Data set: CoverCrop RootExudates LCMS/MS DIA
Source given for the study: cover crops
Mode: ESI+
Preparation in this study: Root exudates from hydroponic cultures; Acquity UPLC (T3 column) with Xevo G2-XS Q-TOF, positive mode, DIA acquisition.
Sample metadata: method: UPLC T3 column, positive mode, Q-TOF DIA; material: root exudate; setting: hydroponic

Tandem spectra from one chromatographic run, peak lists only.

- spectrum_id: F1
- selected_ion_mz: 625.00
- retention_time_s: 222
mass, I
84.960, 21
201.047, 15
273.132, 18
279.095, 17
289.162, 50
301.126, 15
347.168, 11
493.298, 9
506.332, 100
507.334, 26

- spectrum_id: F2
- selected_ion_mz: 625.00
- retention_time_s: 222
mass, I
84.960, 17
201.047, 14
273.131, 10
279.094, 17
289.163, 45
301.127, 15
303.142, 9
347.168, 12
506.332, 100
507.334, 27

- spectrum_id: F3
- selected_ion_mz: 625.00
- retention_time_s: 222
mass, I
84.960, 21
112.113, 11
201.047, 18
279.094, 18
289.163, 42
301.126, 14
303.141, 15
347.168, 17
506.331, 100
507.334, 25

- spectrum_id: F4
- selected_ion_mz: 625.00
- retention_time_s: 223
mass, I
84.960, 31
112.112, 19
201.047, 26
279.094, 30
289.162, 47
303.141, 25
347.168, 31
409.110, 21
506.330, 100
507.334, 25

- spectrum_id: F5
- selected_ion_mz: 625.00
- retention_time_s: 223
mass, I
84.960, 52
112.112, 35
120.081, 24
201.047, 46
279.094, 47
289.163, 61
303.142, 35
347.168, 52
409.112, 49
506.331, 100

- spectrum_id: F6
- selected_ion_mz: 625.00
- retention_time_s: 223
mass, I
84.960, 70
91.055, 36
112.112, 52
201.047, 52
279.095, 60
289.162, 76
347.168, 64
409.110, 66
451.215, 39
506.331, 100

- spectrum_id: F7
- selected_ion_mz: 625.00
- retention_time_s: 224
mass, I
84.960, 60
91.055, 29
112.112, 48
201.047, 51
279.094, 56
289.163, 68
347.168, 55
409.112, 47
451.216, 46
506.331, 100

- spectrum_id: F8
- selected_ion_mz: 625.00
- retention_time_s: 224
mass, I
84.960, 39
112.112, 31
201.047, 29
279.094, 35
289.162, 42
347.169, 33
409.113, 18
451.215, 34
506.331, 100
507.334, 24

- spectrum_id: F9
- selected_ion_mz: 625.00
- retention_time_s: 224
mass, I
84.960, 26
112.112, 23
201.047, 24
279.094, 27
289.163, 25
319.174, 12
347.168, 25
451.216, 29
506.331, 100
507.335, 25

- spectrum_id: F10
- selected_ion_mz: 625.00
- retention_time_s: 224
mass, I
84.960, 34
112.113, 26
201.046, 26
279.094, 30
289.162, 19
347.168, 34
363.200, 16
451.216, 36
506.331, 100
507.335, 27

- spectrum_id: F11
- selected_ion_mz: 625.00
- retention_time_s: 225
mass, I
84.960, 49
112.113, 47
201.047, 41
213.045, 23
279.094, 48
347.168, 60
451.215, 60
477.230, 23
506.330, 100
507.333, 29

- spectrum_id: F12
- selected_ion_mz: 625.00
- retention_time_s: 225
mass, I
84.960, 65
112.113, 88
201.047, 60
213.044, 37
279.094, 61
319.173, 35
347.168, 85
451.215, 100
477.231, 34
506.329, 79

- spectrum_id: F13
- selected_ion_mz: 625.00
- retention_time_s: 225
mass, I
84.960, 64
112.112, 83
201.048, 56
213.044, 29
279.095, 59
319.173, 43
347.168, 72
451.216, 100
477.230, 35
506.330, 36

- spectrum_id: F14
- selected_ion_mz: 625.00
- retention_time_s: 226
mass, I
84.960, 60
112.113, 62
201.048, 47
279.094, 53
319.172, 52
333.188, 26
347.168, 56
451.215, 100
452.219, 25
477.230, 35

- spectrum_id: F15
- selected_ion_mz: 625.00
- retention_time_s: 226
mass, I
84.960, 59
112.112, 43
201.047, 45
279.094, 53
319.172, 54
333.188, 38
347.168, 55
451.215, 100
452.220, 24
477.231, 25

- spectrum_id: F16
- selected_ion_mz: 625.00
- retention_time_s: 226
mass, I
84.960, 59
201.047, 42
210.091, 27
279.094, 46
319.173, 31
333.188, 38
347.168, 50
437.235, 32
451.215, 100
452.220, 25

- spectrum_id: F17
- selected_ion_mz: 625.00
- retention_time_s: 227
mass, I
84.960, 49
201.047, 40
210.092, 27
279.094, 45
333.188, 36
347.168, 52
363.199, 19
437.236, 67
451.215, 100
452.219, 20

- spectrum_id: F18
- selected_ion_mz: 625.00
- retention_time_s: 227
mass, I
84.960, 38
201.047, 30
210.091, 26
279.094, 32
333.188, 28
347.168, 40
437.236, 99
438.239, 22
451.215, 100
452.217, 19

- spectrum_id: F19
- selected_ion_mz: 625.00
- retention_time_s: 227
mass, I
84.960, 19
201.047, 16
210.092, 15
279.094, 20
333.189, 14
347.168, 22
437.236, 100
438.240, 20
451.216, 77
452.219, 15

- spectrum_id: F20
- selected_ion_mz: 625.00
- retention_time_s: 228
mass, I
84.960, 12
201.047, 10
210.092, 7
279.094, 10
333.188, 10
347.168, 14
437.236, 100
438.239, 18
451.215, 58
452.219, 11

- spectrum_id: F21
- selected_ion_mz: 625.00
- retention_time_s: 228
mass, I
84.960, 9
133.086, 5
201.047, 8
279.094, 8
333.189, 11
347.168, 12
437.236, 100
438.239, 19
451.215, 43
452.218, 8

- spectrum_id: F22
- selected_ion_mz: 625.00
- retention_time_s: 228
mass, I
84.960, 7
201.048, 6
279.094, 6
333.189, 11
347.169, 9
362.243, 5
437.236, 100
438.240, 19
451.215, 29
452.220, 5

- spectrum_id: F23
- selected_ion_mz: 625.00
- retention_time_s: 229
mass, I
84.960, 6
133.086, 4
201.047, 4
279.094, 5
333.189, 11
347.168, 6
362.241, 5
437.236, 100
438.240, 19
451.215, 22

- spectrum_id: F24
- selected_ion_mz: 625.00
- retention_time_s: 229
mass, I
84.960, 5
133.087, 4
201.048, 4
279.094, 4
333.189, 8
362.242, 5
437.236, 100
438.240, 19
451.216, 17
453.212, 4

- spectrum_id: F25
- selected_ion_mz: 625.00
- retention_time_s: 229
mass, I
84.960, 5
133.087, 5
201.046, 4
279.094, 4
333.189, 4
362.241, 3
437.236, 100
438.240, 19
451.216, 14
453.210, 4

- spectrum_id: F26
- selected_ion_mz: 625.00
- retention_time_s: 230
mass, I
84.960, 5
133.087, 4
201.048, 4
279.095, 4
437.236, 100
437.448, 3
438.240, 19
439.242, 3
451.216, 12
453.211, 4

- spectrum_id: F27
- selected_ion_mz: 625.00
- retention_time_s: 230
mass, I
84.960, 5
133.087, 4
201.047, 4
279.093, 4
437.236, 100
437.448, 3
438.240, 19
439.240, 3
451.215, 10
453.210, 4

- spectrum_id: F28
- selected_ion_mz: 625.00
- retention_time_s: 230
mass, I
84.960, 5
133.087, 4
201.047, 4
279.095, 4
437.236, 100
437.448, 3
438.240, 19
439.242, 3
451.216, 11
453.211, 4

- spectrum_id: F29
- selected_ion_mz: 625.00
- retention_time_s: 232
mass, I
84.960, 10
91.055, 9
133.086, 4
201.048, 8
279.095, 8
347.168, 6
437.236, 100
438.240, 19
451.215, 10
619.415, 6

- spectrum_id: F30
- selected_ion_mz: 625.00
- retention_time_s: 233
mass, I
84.960, 24
91.054, 25
192.103, 13
201.047, 20
279.095, 23
347.168, 20
437.236, 100
438.240, 19
507.316, 14
619.416, 15

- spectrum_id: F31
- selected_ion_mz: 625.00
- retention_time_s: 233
mass, I
84.960, 72
91.055, 87
192.102, 62
201.047, 66
259.152, 38
279.095, 71
347.169, 65
437.236, 100
507.315, 49
619.416, 53

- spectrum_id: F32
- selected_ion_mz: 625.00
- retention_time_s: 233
mass, I
84.960, 80
91.055, 98
192.103, 100
201.048, 62
259.152, 39
279.094, 70
347.168, 50
437.235, 37
507.315, 60
619.416, 67

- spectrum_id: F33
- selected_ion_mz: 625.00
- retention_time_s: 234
mass, I
84.960, 69
91.055, 80
150.092, 36
192.103, 100
201.048, 53
259.153, 46
279.095, 66
347.168, 35
507.316, 53
619.417, 67

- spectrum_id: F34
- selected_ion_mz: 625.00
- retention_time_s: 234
mass, I
84.960, 57
91.055, 68
150.092, 34
192.102, 100
201.047, 46
259.153, 42
279.095, 54
347.169, 26
507.316, 54
619.415, 60

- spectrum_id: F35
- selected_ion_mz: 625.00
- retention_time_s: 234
mass, I
84.960, 52
91.055, 57
150.091, 33
192.103, 100
201.048, 44
259.152, 35
279.094, 51
507.316, 58
619.416, 56
620.418, 18

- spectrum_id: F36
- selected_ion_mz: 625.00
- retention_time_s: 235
mass, I
84.960, 53
91.054, 57
134.061, 18
150.092, 35
192.103, 100
201.046, 41
259.153, 39
279.094, 46
507.316, 79
619.417, 62

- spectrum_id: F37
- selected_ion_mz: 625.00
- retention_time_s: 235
mass, I
84.960, 43
91.055, 60
150.091, 34
192.103, 100
201.047, 32
259.153, 31
279.095, 41
507.316, 81
508.319, 19
619.416, 52

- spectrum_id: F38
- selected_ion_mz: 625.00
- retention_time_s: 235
mass, I
84.961, 43
91.055, 82
150.092, 33
192.103, 100
201.048, 32
259.152, 32
279.094, 36
507.317, 81
619.416, 55
620.419, 20

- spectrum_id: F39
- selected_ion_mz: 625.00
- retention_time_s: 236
mass, I
84.960, 39
91.055, 100
150.092, 28
192.102, 85
201.047, 31
259.152, 29
279.095, 37
507.316, 66
619.415, 61
620.419, 22

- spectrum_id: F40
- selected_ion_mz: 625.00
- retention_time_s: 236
mass, I
84.960, 32
91.055, 100
192.102, 51
201.048, 27
259.153, 25
279.094, 34
495.242, 20
507.316, 46
619.415, 72
620.418, 24

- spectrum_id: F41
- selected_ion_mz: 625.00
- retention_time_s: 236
mass, I
84.960, 33
91.055, 92
192.103, 33
201.047, 28
259.152, 26
279.094, 35
495.243, 30
507.316, 50
619.416, 100
620.419, 30

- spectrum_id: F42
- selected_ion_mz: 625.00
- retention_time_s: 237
mass, I
84.960, 37
91.054, 66
201.047, 26
259.152, 32
279.094, 32
333.188, 28
495.242, 31
507.315, 50
619.415, 100
620.418, 36

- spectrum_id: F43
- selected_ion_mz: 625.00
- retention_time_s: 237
mass, I
84.960, 37
91.055, 45
170.118, 34
259.152, 38
279.094, 36
333.189, 51
495.242, 42
507.315, 60
619.415, 100
620.419, 32

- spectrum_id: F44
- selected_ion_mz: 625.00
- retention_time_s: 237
mass, I
84.960, 40
170.118, 36
201.048, 32
270.207, 30
279.094, 37
333.189, 77
391.194, 32
495.242, 50
507.316, 80
619.416, 100

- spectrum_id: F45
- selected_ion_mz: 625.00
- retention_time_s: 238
mass, I
84.960, 35
201.047, 31
279.094, 40
333.189, 87
347.168, 25
391.193, 38
495.242, 50
507.316, 93
619.416, 100
620.419, 32

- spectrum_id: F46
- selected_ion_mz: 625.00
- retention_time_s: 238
mass, I
84.960, 35
201.047, 29
279.094, 34
333.189, 86
347.168, 28
391.194, 39
495.242, 54
507.316, 96
619.415, 100
620.418, 33

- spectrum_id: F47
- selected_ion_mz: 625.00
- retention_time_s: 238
mass, I
84.960, 35
201.047, 30
279.095, 31
333.189, 84
347.169, 30
391.194, 38
495.242, 55
507.316, 100
619.415, 88
620.420, 29

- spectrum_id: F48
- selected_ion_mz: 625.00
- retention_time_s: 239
mass, I
84.960, 35
279.094, 30
333.188, 84
347.168, 40
391.194, 36
481.261, 26
495.242, 61
507.316, 100
508.318, 24
619.416, 74

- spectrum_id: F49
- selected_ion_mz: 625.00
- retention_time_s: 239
mass, I
84.960, 37
201.047, 26
279.094, 30
333.189, 98
347.168, 49
391.194, 50
481.262, 69
495.242, 76
507.315, 100
619.415, 68

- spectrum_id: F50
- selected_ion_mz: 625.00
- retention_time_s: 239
mass, I
84.960, 24
201.047, 19
279.095, 21
333.189, 78
347.168, 37
391.194, 41
481.262, 100
495.242, 70
507.316, 57
619.416, 44

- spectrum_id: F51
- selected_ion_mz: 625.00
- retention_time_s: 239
mass, I
84.960, 13
279.094, 13
333.189, 60
347.168, 20
391.194, 26
481.262, 100
482.266, 21
495.242, 54
507.316, 28
619.415, 26

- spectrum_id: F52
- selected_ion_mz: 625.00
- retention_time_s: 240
mass, I
84.960, 9
279.094, 9
333.189, 50
347.168, 12
391.194, 16
481.262, 100
482.265, 21
495.242, 43
507.315, 23
619.415, 18

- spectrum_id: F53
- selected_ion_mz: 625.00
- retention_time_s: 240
mass, I
84.960, 7
279.095, 7
333.189, 33
347.169, 7
391.194, 11
481.262, 100
482.266, 20
495.242, 28
507.316, 25
619.415, 18

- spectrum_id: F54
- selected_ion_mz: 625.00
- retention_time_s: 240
mass, I
84.960, 6
333.189, 20
347.168, 6
391.194, 8
481.262, 100
482.265, 20
495.241, 20
507.316, 26
508.317, 6
619.415, 18

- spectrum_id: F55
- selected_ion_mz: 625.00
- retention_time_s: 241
mass, I
84.960, 6
333.189, 11
391.194, 6
481.262, 100
482.266, 20
495.242, 17
507.316, 22
508.319, 6
619.415, 17
620.420, 5

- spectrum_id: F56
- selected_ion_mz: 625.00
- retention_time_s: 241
mass, I
84.960, 5
333.188, 6
347.169, 6
391.195, 5
481.262, 100
482.266, 20
495.241, 15
507.316, 16
619.416, 17
620.418, 5

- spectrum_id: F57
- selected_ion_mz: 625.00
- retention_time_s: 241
mass, I
84.960, 6
336.226, 5
347.168, 5
391.194, 6
481.262, 100
482.266, 20
495.242, 14
507.316, 13
619.415, 18
620.418, 6

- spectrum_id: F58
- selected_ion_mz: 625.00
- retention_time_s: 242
mass, I
194.097, 8
333.190, 6
336.226, 7
391.194, 10
481.262, 100
482.266, 20
495.241, 12
507.315, 13
619.416, 19
620.419, 6

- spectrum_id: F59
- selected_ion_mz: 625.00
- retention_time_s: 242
mass, I
194.097, 11
333.188, 7
336.225, 7
377.214, 6
391.194, 10
481.262, 100
482.266, 21
495.241, 9
507.316, 11
619.415, 17

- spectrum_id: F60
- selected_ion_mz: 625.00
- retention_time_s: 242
mass, I
194.097, 9
333.189, 5
336.226, 5
377.215, 5
391.195, 6
481.263, 100
482.266, 20
495.242, 6
507.316, 6
619.416, 13
